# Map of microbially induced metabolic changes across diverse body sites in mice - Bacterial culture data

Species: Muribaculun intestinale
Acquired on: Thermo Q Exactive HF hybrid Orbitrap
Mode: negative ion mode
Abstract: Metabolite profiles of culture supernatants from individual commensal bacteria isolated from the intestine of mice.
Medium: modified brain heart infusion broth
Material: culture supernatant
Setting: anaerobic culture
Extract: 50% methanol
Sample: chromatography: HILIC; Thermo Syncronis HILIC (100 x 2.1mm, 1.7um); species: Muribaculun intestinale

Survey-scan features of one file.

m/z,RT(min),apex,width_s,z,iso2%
374.101,4.69,2.1e4,4,-,-
124.954,4.69,2.0e4,10,-,-
252.086,4.69,1.9e4,5,-,-
229.958,4.69,1.8e4,9,-,-
473.169,4.69,1.7e4,2,-,-
166.008,4.69,1.7e4,7,-,-
155.865,4.69,1.6e4,13,-,-
517.228,4.69,1.4e4,3,-,-
232.081,4.69,1.3e4,12,-,-
112.953,4.69,1.2e4,7,-,-
699.375,4.70,7.6e4,5,1,-
600.307,4.70,3.9e4,5,1,-
600.268,4.70,3.4e4,4,-,-
127.648,4.70,2.8e4,3,-,-
128.423,4.70,2.6e4,8,-,-
368.030,4.70,2.6e4,4,-,-
182.093,4.70,2.3e4,6,-,-
297.151,4.70,2.2e4,7,-,-
328.054,4.70,2.1e4,5,-,-
153.868,4.70,2.0e4,20,-,-
139.006,4.70,1.9e4,7,-,-
128.386,4.70,1.7e4,8,-,-
266.983,4.70,1.6e4,8,-,-
169.958,4.70,1.6e4,7,-,-
357.001,4.71,1.2e5,11,-,-
263.079,4.71,1.0e5,6,1,-
355.014,4.71,9.9e4,5,-,-
232.931,4.71,9.5e4,10,1,-
477.194,4.71,8.2e4,4,1,-
539.106,4.71,5.5e4,5,-,-
394.100,4.71,5.2e4,5,-,-
164.011,4.71,5.1e4,9,-,-
246.058,4.71,4.8e4,7,-,-
189.040,4.71,4.1e4,4,-,-
246.933,4.71,3.9e4,7,-,-
287.123,4.71,3.7e4,7,-,-
456.069,4.71,3.4e4,5,-,-
269.939,4.71,3.2e4,9,-,-
201.040,4.71,3.2e4,6,-,-
382.046,4.71,3.2e4,5,-,-
334.100,4.71,2.5e4,5,-,-
459.244,4.71,2.5e4,4,-,-
357.142,4.71,2.5e4,4,-,-
554.129,4.71,2.5e4,4,-,-
277.139,4.71,2.5e4,7,-,-
127.685,4.71,2.2e4,5,-,-
318.998,4.71,2.2e4,5,-,-
456.210,4.71,2.1e4,4,-,-
127.654,4.71,2.1e4,7,-,-
442.038,4.71,2.1e4,8,-,-
419.155,4.71,2.1e4,4,-,-
182.009,4.71,2.0e4,15,-,-
286.880,4.71,1.9e4,14,-,-
156.030,4.71,1.9e4,10,-,-
443.176,4.71,1.9e4,5,-,-
128.417,4.71,1.8e4,8,-,-
322.025,4.71,1.8e4,3,-,-
343.124,4.71,1.8e4,6,-,-
339.999,4.71,1.7e4,4,-,-
245.061,4.71,1.5e4,7,-,-
82.029,4.71,1.5e4,8,-,-
98.949,4.71,1.5e4,15,-,-
273.108,4.71,1.4e4,5,-,-
446.056,4.71,1.3e4,10,-,-
246.097,4.71,1.3e4,5,-,-
191.972,4.71,1.2e4,16,-,-
228.959,4.72,6.3e4,9,-,-
191.030,4.72,4.3e4,8,-,-
228.986,4.72,4.0e4,13,-,-
93.045,4.72,2.6e4,10,-,-
269.962,4.72,2.0e4,8,-,-
174.040,4.72,2.0e4,12,-,-
258.074,4.72,2.0e4,5,-,-
124.987,4.72,1.9e4,13,-,-
210.957,4.72,1.9e4,12,-,-
529.150,4.72,1.8e4,6,-,-
361.179,4.72,1.6e4,7,-,-
285.061,4.72,1.4e4,7,-,-
272.957,4.72,1.3e4,12,-,-
151.947,4.72,1.2e4,15,-,-
358.197,4.72,1.2e4,5,-,-
283.978,4.72,1.1e4,6,-,-
293.141,4.73,5.5e4,5,-,-
512.208,4.73,5.5e4,5,-,-
317.116,4.73,5.2e4,4,-,-
295.090,4.73,4.8e4,8,-,-
414.143,4.73,3.4e4,12,-,-
411.223,4.73,3.0e4,7,-,-
246.087,4.73,2.9e4,4,-,-
225.965,4.73,2.8e4,5,-,-
188.941,4.73,2.7e4,8,-,-
351.999,4.73,1.8e4,7,-,-
100.040,4.73,1.7e4,4,-,-
325.033,4.73,1.5e4,5,-,-
328.983,4.73,1.3e4,6,-,-
171.077,4.73,1.3e4,4,-,-
348.969,4.73,1.1e4,4,-,-
128.026,4.74,6.7e4,2,-,-
128.045,4.74,6.6e4,2,-,-
260.113,4.74,5.3e4,10,-,-
